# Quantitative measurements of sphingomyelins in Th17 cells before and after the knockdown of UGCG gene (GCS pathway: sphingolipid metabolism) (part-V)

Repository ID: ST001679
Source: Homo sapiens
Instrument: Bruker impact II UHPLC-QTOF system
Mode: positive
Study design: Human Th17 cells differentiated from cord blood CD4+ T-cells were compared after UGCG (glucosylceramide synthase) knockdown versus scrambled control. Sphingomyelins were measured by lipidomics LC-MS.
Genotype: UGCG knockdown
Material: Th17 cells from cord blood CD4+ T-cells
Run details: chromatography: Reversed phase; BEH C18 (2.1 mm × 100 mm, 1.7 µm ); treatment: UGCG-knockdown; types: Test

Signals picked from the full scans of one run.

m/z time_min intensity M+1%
623.450 13.74 7.8e2 -
499.311 13.75 9.8e2 -
243.285 13.75 9.8e2 -
267.965 13.80 8.0e2 -
288.217 13.82 8.1e2 -
314.125 13.83 7.9e2 -
510.294 13.84 7.5e2 -
513.318 13.84 7.3e2 -
332.328 13.88 1.9e3 -
324.843 13.92 1.6e3 -
513.414 13.95 1.3e3 -
458.344 13.99 1.1e3 -
393.292 13.99 8.3e2 -
535.331 13.99 7.4e2 -
453.193 14.00 9.1e2 -
276.194 14.00 7.6e2 -
587.363 14.02 9.4e2 -
268.957 14.02 7.8e2 -
333.278 14.04 9.2e2 -
483.378 14.05 7.4e2 -
221.859 14.08 8.1e2 -
371.236 14.11 8.1e2 -
326.841 14.12 8.2e2 -
527.430 14.16 1.1e3 -
291.054 14.16 7.3e2 -
221.859 14.19 7.4e2 -
289.037 14.20 8.4e2 -
337.041 14.21 7.8e2 -
227.155 14.22 7.8e2 -
266.922 14.23 8.8e2 -
320.822 14.24 8.2e2 -
323.985 14.24 7.3e2 -
387.230 14.25 1.0e3 -
543.337 14.25 9.0e2 -
238.084 14.27 7.7e2 -
220.891 14.28 2.2e3 -
609.378 14.30 7.9e2 -
326.205 14.31 7.9e2 -
451.218 14.31 7.9e2 -
577.331 14.31 7.4e2 -
289.036 14.32 8.3e2 -
804.484 14.34 7.9e2 -
557.343 14.36 8.0e2 -
498.898 14.38 7.8e2 -
283.173 14.39 8.4e2 -
451.220 14.40 7.7e2 -
393.294 14.40 7.6e2 -
214.892 14.46 1.8e3 -
293.014 14.46 8.2e2 -
616.457 14.46 7.6e2 -
458.316 14.46 8.2e2 -
476.304 14.47 1.3e3 -
216.016 14.48 8.0e2 -
848.510 14.48 7.6e2 -
451.218 14.50 7.4e2 -
357.344 14.52 7.6e2 -
221.859 14.52 7.7e2 -
236.913 14.57 1.4e3 -
266.281 14.59 7.5e2 -
289.254 14.61 7.9e2 -
262.103 14.62 8.9e2 -
659.478 14.66 7.4e2 -
736.570 14.68 7.8e2 -
541.446 14.79 8.9e2 -
513.318 14.79 7.8e2 -
237.909 14.80 4.5e3 -
371.255 14.80 1.1e3 -
288.216 14.86 1.0e3 -
716.546 14.94 7.8e2 -
222.890 14.97 3.6e3 -
230.209 14.97 2.5e3 -
276.194 14.97 7.6e2 -
333.278 14.99 8.2e2 -
359.295 15.04 2.1e3 -
453.193 15.06 8.7e2 -
297.238 15.07 7.8e2 -
383.275 15.08 9.7e2 -
399.248 15.11 8.9e2 -
413.304 15.11 7.7e2 -
553.366 15.11 7.7e2 -
520.330 15.12 9.6e2 -
214.250 15.12 7.8e2 -
327.379 15.13 4.1e3 16
257.301 15.13 2.8e3 -
564.355 15.13 7.4e2 -
446.884 15.14 2.3e3 -
310.910 15.14 2.2e3 -
398.245 15.14 1.8e3 -
258.897 15.14 1.1e3 -
703.409 15.14 9.2e2 -
345.895 15.14 8.8e2 -
243.899 15.15 5.2e3 -
294.936 15.15 5.0e3 -
325.902 15.15 5.0e3 22
257.915 15.15 4.9e3 -
327.860 15.15 4.7e3 -
430.911 15.15 4.6e3 -
532.798 15.15 4.3e3 -
240.965 15.15 4.1e3 -
534.797 15.15 3.9e3 -
760.580 15.15 3.7e3 43
398.822 15.15 3.3e3 -
395.848 15.15 3.2e3 -
396.824 15.15 3.2e3 -
393.889 15.15 3.0e3 -
515.848 15.15 2.9e3 -
463.835 15.15 2.8e3 -
378.897 15.15 2.6e3 -
259.913 15.15 2.5e3 -
548.772 15.15 2.5e3 -
550.770 15.15 2.5e3 -
339.918 15.15 2.2e3 -
267.965 15.15 2.2e3 -
295.953 15.15 2.2e3 -
329.859 15.15 2.2e3 -
732.548 15.15 2.1e3 -
269.964 15.15 2.1e3 -
309.970 15.15 1.9e3 -
306.892 15.15 1.8e3 -
376.940 15.15 1.8e3 -
444.926 15.15 1.8e3 -
529.864 15.15 1.8e3 -
463.874 15.15 1.7e3 -
498.898 15.15 1.7e3 -
706.533 15.15 1.7e3 42
517.847 15.15 1.7e3 -
548.812 15.15 1.6e3 -
308.952 15.15 1.6e3 -
465.833 15.15 1.5e3 -
397.847 15.15 1.5e3 -
873.724 15.15 1.4e3 77
341.875 15.15 1.4e3 -
531.821 15.15 1.3e3 -
256.939 15.15 1.3e3 -
409.864 15.15 1.2e3 -
323.985 15.15 1.2e3 -
281.902 15.15 1.1e3 -
314.884 15.15 1.1e3 -
277.908 15.15 9.7e2 -
291.924 15.15 8.7e2 -
216.017 15.15 8.7e2 -
736.572 15.15 8.6e2 -
259.873 15.15 8.4e2 -
667.795 15.15 8.3e2 -
580.417 15.15 8.1e2 -
901.754 15.15 7.8e2 -
719.525 15.15 7.6e2 -
512.912 15.15 7.4e2 -
789.617 15.15 7.3e2 -
245.898 15.16 3.6e3 -
271.930 15.16 1.8e3 -
226.189 15.16 1.7e3 -
277.876 15.16 1.7e3 -
279.874 15.16 1.6e3 -
241.200 15.16 1.2e3 -
224.173 15.16 1.2e3 -
279.252 15.16 1.0e3 -
341.916 15.16 9.2e2 -
694.460 15.16 8.5e2 -
307.904 15.16 8.3e2 -
242.184 15.16 8.2e2 -
382.272 15.16 2.5e3 -
244.200 15.16 1.8e3 -
441.333 15.16 1.5e3 -
457.308 15.16 1.1e3 48
765.445 15.16 9.8e2 -
812.538 15.16 9.6e2 -
563.439 15.16 9.5e2 -
462.234 15.16 9.5e2 -
604.294 15.16 9.3e2 -
283.247 15.16 9.1e2 -
756.546 15.16 8.6e2 -
397.308 15.17 1.8e3 -
258.108 15.17 1.3e3 -
725.552 15.17 1.1e3 -
814.554 15.17 1.0e3 46
657.268 15.17 8.4e2 -
788.540 15.17 8.2e2 -
790.555 15.18 3.9e3 53
762.524 15.18 1.8e3 51
551.499 15.18 1.6e3 29
675.280 15.18 1.5e3 40
666.504 15.18 1.4e3 50
764.360 15.18 8.4e2 57
491.215 15.18 7.3e2 -
675.327 15.19 9.6e2 -
382.684 15.19 8.1e2 -
365.103 15.20 7.6e2 -
210.077 15.20 7.3e2 -
235.117 15.22 9.8e2 -
233.913 15.26 4.7e3 6
212.894 15.26 1.3e3 -
237.909 15.26 1.2e3 -
222.890 15.26 9.2e2 -
210.896 15.26 8.3e2 -
214.915 15.27 1.4e3 -
226.985 15.27 9.9e2 -
242.879 15.29 2.3e3 -
244.876 15.30 3.0e3 -
221.860 15.30 1.2e3 -
